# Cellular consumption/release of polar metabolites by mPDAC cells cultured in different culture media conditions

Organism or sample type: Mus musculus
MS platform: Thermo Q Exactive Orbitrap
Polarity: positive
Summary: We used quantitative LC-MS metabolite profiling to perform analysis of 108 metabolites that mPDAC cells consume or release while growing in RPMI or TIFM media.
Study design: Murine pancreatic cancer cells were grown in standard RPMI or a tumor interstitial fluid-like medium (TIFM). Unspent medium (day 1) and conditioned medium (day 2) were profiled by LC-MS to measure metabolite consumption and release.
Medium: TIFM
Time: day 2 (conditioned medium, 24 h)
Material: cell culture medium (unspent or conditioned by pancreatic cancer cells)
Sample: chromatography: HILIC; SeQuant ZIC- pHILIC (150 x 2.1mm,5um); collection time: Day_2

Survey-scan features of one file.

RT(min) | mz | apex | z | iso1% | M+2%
8.45 | 341.049 | 2.5e5 | - | - | -
8.45 | 98.775 | 2.5e5 | - | - | -
8.45 | 115.927 | 2.5e5 | - | - | -
8.45 | 99.431 | 2.3e5 | - | - | -
8.45 | 320.607 | 2.2e5 | - | - | -
8.45 | 100.112 | 2.2e5 | - | - | -
8.45 | 102.889 | 2.1e5 | - | - | -
8.45 | 75.486 | 2.1e5 | - | - | -
8.45 | 89.217 | 2.0e5 | - | - | -
8.45 | 78.775 | 1.6e5 | - | - | -
8.47 | 159.503 | 8.1e5 | - | - | -
8.47 | 128.954 | 5.8e5 | - | - | -
8.47 | 355.369 | 5.0e5 | - | - | -
8.47 | 287.219 | 4.3e5 | - | - | -
8.47 | 148.097 | 3.8e5 | - | - | -
8.47 | 148.043 | 3.8e5 | - | - | -
8.47 | 188.444 | 3.7e5 | - | - | -
8.47 | 85.028 | 3.5e5 | - | - | -
8.47 | 138.024 | 3.5e5 | - | - | -
8.47 | 125.920 | 3.1e5 | - | - | -
8.47 | 92.482 | 3.1e5 | - | - | -
8.47 | 115.968 | 3.1e5 | - | - | -
8.47 | 119.329 | 3.0e5 | - | - | -
8.47 | 301.950 | 3.0e5 | - | - | -
8.47 | 180.160 | 2.9e5 | - | - | -
8.47 | 668.080 | 2.9e5 | - | - | -
8.47 | 98.809 | 2.9e5 | - | - | -
8.47 | 173.115 | 2.8e5 | - | - | -
8.47 | 168.776 | 2.7e5 | - | - | -
8.47 | 94.785 | 2.6e5 | - | - | -
8.47 | 109.254 | 2.4e5 | - | - | -
8.47 | 195.122 | 2.4e5 | - | - | -
8.47 | 340.976 | 2.3e5 | - | - | -
8.47 | 121.252 | 2.3e5 | - | - | -
8.47 | 463.914 | 2.3e5 | - | - | -
8.47 | 245.194 | 2.3e5 | - | - | -
8.47 | 97.533 | 2.2e5 | - | - | -
8.47 | 73.610 | 2.2e5 | - | - | -
8.47 | 81.562 | 2.2e5 | - | - | -
8.47 | 85.260 | 2.2e5 | - | - | -
8.47 | 98.953 | 2.1e5 | - | - | -
8.47 | 232.649 | 2.1e5 | - | - | -
8.47 | 115.618 | 2.1e5 | - | - | -
8.47 | 87.603 | 2.1e5 | - | - | -
8.47 | 107.608 | 2.1e5 | - | - | -
8.47 | 74.852 | 2.0e5 | - | - | -
8.47 | 115.934 | 1.9e5 | - | - | -
8.47 | 74.212 | 1.9e5 | - | - | -
8.47 | 85.187 | 1.7e5 | - | - | -
8.49 | 169.136 | 7.5e5 | - | - | -
8.49 | 350.419 | 4.1e5 | - | - | -
8.49 | 159.564 | 3.8e5 | - | - | -
8.49 | 222.098 | 3.4e5 | - | - | -
8.49 | 85.193 | 3.1e5 | - | - | -
8.49 | 464.152 | 3.0e5 | - | - | -
8.49 | 216.328 | 2.8e5 | - | - | -
8.49 | 149.338 | 2.8e5 | - | - | -
8.49 | 109.809 | 2.8e5 | - | - | -
8.49 | 523.471 | 2.8e5 | - | - | -
8.49 | 271.362 | 2.7e5 | - | - | -
8.49 | 92.483 | 2.6e5 | - | - | -
8.49 | 264.963 | 2.5e5 | - | - | -
8.49 | 138.014 | 2.5e5 | - | - | -
8.49 | 133.074 | 2.5e5 | - | - | -
8.49 | 79.115 | 2.5e5 | - | - | -
8.49 | 144.157 | 2.4e5 | - | - | -
8.49 | 93.019 | 2.4e5 | - | - | -
8.49 | 85.191 | 2.3e5 | - | - | -
8.49 | 128.709 | 2.3e5 | - | - | -
8.49 | 130.864 | 2.2e5 | - | - | -
8.49 | 113.241 | 2.0e5 | - | - | -
8.49 | 96.145 | 2.0e5 | - | - | -
8.49 | 72.699 | 2.0e5 | - | - | -
8.49 | 88.002 | 1.7e5 | - | - | -
8.49 | 74.539 | 1.7e5 | - | - | -
8.51 | 159.507 | 8.8e5 | - | - | -
8.51 | 424.005 | 6.3e5 | - | - | -
8.51 | 162.072 | 3.3e5 | - | - | -
8.51 | 523.456 | 3.1e5 | - | - | -
8.51 | 312.401 | 2.4e5 | - | - | -
8.51 | 140.854 | 2.1e5 | - | - | -
8.51 | 74.216 | 2.0e5 | - | - | -
8.51 | 115.018 | 1.8e5 | - | - | -
8.53 | 162.140 | 5.1e5 | - | - | -
8.53 | 469.813 | 2.9e5 | - | - | -
8.53 | 115.971 | 2.2e5 | - | - | -
8.53 | 121.900 | 1.7e5 | - | - | -
8.55 | 279.102 | 6.0e5 | - | - | -
8.55 | 223.158 | 4.0e5 | - | - | -
8.55 | 244.191 | 2.1e5 | - | - | -
8.59 | 295.173 | 3.2e5 | - | - | -
8.59 | 164.067 | 2.4e5 | - | - | -
8.59 | 139.019 | 2.1e5 | - | - | -
8.59 | 136.043 | 1.7e5 | - | - | -
8.59 | 226.083 | 1.6e5 | - | - | -
8.59 | 98.801 | 1.2e5 | - | - | -
8.59 | 288.120 | 1.1e5 | - | - | -
8.61 | 448.195 | 3.4e5 | 1 | 42 | -
8.61 | 400.888 | 2.5e5 | - | - | -
8.61 | 162.166 | 2.4e5 | - | - | -
8.61 | 159.028 | 1.2e5 | - | - | -
8.63 | 173.092 | 2.7e5 | - | - | -
8.63 | 182.132 | 2.0e5 | - | - | -
8.63 | 175.108 | 1.8e5 | - | - | -
8.63 | 348.179 | 1.2e5 | - | - | -
8.63 | 146.082 | 7.4e4 | - | - | -
8.65 | 170.067 | 6.4e5 | - | - | -
8.65 | 180.116 | 3.9e5 | - | - | -
8.65 | 123.041 | 1.6e5 | - | - | -
8.65 | 186.650 | 1.1e5 | - | - | -
8.65 | 173.075 | 1.1e5 | - | - | -
8.65 | 149.024 | 1.1e5 | - | - | -
8.65 | 103.087 | 9.9e4 | - | - | -
8.65 | 213.094 | 9.3e4 | - | - | -
8.65 | 208.134 | 8.1e4 | - | - | -
8.65 | 246.244 | 7.9e4 | - | - | -
8.65 | 208.128 | 6.8e4 | - | - | -
8.67 | 173.066 | 7.8e5 | - | - | -
8.67 | 372.292 | 2.6e5 | - | - | -
8.67 | 185.129 | 1.5e5 | - | - | -
8.67 | 180.087 | 1.3e5 | - | - | -
8.67 | 76.076 | 1.2e5 | - | - | -
8.67 | 106.075 | 8.5e4 | - | - | -
8.67 | 112.087 | 8.5e4 | - | - | -
8.67 | 299.205 | 7.5e4 | - | - | -
8.69 | 154.044 | 9.7e5 | - | - | -
8.69 | 254.164 | 7.1e5 | - | - | -
8.69 | 149.027 | 3.9e5 | - | - | -
8.69 | 185.093 | 2.4e5 | - | - | -
8.69 | 172.097 | 1.2e5 | - | - | -
8.69 | 638.024 | 1.2e5 | - | - | -
8.69 | 215.035 | 9.6e4 | - | - | -
8.69 | 226.181 | 9.6e4 | - | - | -
8.69 | 212.106 | 9.6e4 | - | - | -
8.69 | 74.024 | 3.9e4 | - | - | -
8.71 | 193.053 | 7.9e5 | - | - | -
8.71 | 143.082 | 4.5e5 | - | - | -
8.71 | 188.036 | 4.0e5 | - | - | -
8.71 | 310.311 | 1.5e5 | - | - | -
8.71 | 104.075 | 1.3e5 | - | - | -
8.71 | 171.065 | 1.1e5 | - | - | -
8.71 | 433.243 | 9.5e4 | - | - | -
8.71 | 144.928 | 7.1e4 | - | - | -
8.71 | 89.079 | 6.1e4 | - | - | -
8.71 | 98.822 | 4.8e4 | - | - | -
8.71 | 155.082 | 4.6e4 | - | - | -
8.71 | 184.732 | 4.6e4 | - | - | -
8.71 | 753.828 | 4.4e4 | - | - | -
8.73 | 145.098 | 3.0e5 | - | - | -
8.73 | 252.140 | 1.9e5 | - | - | -
8.73 | 193.134 | 1.8e5 | - | - | -
8.73 | 261.139 | 1.8e5 | - | - | -
8.73 | 247.106 | 1.6e5 | - | - | -
8.73 | 104.107 | 1.4e5 | - | - | -
8.73 | 212.129 | 9.3e4 | - | - | -
8.73 | 158.101 | 9.2e4 | - | - | -
8.73 | 76.031 | 9.2e4 | - | - | -
8.73 | 104.081 | 8.2e4 | - | - | -
8.73 | 149.111 | 7.3e4 | - | - | -
8.73 | 394.353 | 6.4e4 | - | - | -
8.73 | 231.125 | 5.5e4 | - | - | -
8.73 | 131.118 | 4.8e4 | - | - | -
8.73 | 104.060 | 4.7e4 | - | - | -
8.73 | 120.091 | 3.9e4 | - | - | -
8.75 | 280.166 | 2.1e5 | - | - | -
8.75 | 171.138 | 7.1e4 | - | - | -
8.75 | 168.124 | 7.0e4 | - | - | -
8.75 | 82.048 | 6.0e4 | - | - | -
8.75 | 158.093 | 5.9e4 | - | - | -
8.75 | 172.076 | 5.0e4 | - | - | -
8.77 | 105.074 | 7.6e5 | - | - | -
8.77 | 156.077 | 4.9e5 | - | - | -
8.77 | 243.110 | 3.6e5 | - | - | -
8.77 | 195.122 | 1.7e5 | - | - | -
8.77 | 553.836 | 7.9e4 | - | - | -
8.77 | 229.200 | 7.7e4 | - | - | -
8.77 | 130.062 | 7.6e4 | - | - | -
8.77 | 522.873 | 5.9e4 | - | - | -
8.77 | 180.045 | 5.8e4 | - | - | -
8.77 | 213.124 | 5.8e4 | - | - | -
8.77 | 138.092 | 4.8e4 | - | - | -
8.77 | 184.064 | 4.6e4 | - | - | -
8.77 | 149.060 | 4.3e4 | - | - | -
8.77 | 256.176 | 4.1e4 | - | - | -
8.77 | 74.079 | 3.9e4 | - | - | -
8.79 | 234.118 | 1.5e5 | - | - | -
8.79 | 228.100 | 1.3e5 | - | - | -
8.79 | 246.096 | 1.2e5 | - | - | -
8.79 | 189.088 | 1.0e5 | - | - | -
8.79 | 950.823 | 8.4e4 | 3 | 109 | -
8.79 | 319.172 | 8.0e4 | - | - | -
8.79 | 262.125 | 6.7e4 | - | - | -
8.79 | 142.117 | 5.6e4 | - | - | -
8.79 | 168.097 | 5.2e4 | - | - | -
8.79 | 94.053 | 5.1e4 | - | - | -
8.79 | 243.134 | 5.0e4 | - | - | -
8.79 | 424.364 | 4.7e4 | - | - | -
8.79 | 202.108 | 4.7e4 | - | - | -
8.79 | 114.788 | 4.6e4 | - | - | -
8.79 | 264.160 | 4.3e4 | - | - | -
